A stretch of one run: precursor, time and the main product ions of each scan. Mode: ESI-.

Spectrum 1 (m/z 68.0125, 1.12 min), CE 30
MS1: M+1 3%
[68.0125, 1000]
[50.0020, 785]
[65.9970, 31]

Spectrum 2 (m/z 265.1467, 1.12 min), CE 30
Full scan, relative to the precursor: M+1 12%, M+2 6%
[265.1466, 1000]
[96.9584, 383]

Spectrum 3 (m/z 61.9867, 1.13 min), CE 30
[61.9867, 1000]

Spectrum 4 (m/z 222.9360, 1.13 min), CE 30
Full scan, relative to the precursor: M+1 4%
[126.9033, 1000]

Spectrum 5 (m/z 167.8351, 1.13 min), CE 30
[132.8663, 1000]
[167.8346, 116]
[61.9526, 58]

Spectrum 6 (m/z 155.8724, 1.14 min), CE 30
[57.9741, 1000]
[155.8729, 903]
[97.9296, 696]
[129.9256, 351]
[74.0132, 37]

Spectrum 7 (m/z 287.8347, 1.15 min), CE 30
[229.8595, 1000]
[57.9741, 115]
[165.9155, 53]

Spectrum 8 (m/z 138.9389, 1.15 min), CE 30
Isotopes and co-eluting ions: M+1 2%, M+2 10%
[57.9741, 1000]
[105.1033, 82]
[110.6853, 76]
[53.3886, 68]
[50.5391, 67]
[53.0957, 67]
[63.4875, 66]

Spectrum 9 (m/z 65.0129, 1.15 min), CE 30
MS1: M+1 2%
[65.0129, 1000]
[64.0050, 19]
[64.3339, 11]

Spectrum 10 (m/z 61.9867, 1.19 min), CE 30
[61.9867, 1000]

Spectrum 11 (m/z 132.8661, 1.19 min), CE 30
[132.8661, 1000]
[115.0022, 24]
[71.0123, 22]

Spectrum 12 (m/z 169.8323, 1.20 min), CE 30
[134.8636, 1000]
[132.8660, 304]
[169.8325, 280]

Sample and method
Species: Homo sapiens
Acquired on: Thermo Q Exactive Plus Orbitrap
Study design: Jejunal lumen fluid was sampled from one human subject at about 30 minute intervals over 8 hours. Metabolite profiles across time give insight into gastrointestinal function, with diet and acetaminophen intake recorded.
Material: jejunum lumen supernatant
Time: time point 5
Method: HILIC, negative mode
Run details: factor: Time point 5
Study: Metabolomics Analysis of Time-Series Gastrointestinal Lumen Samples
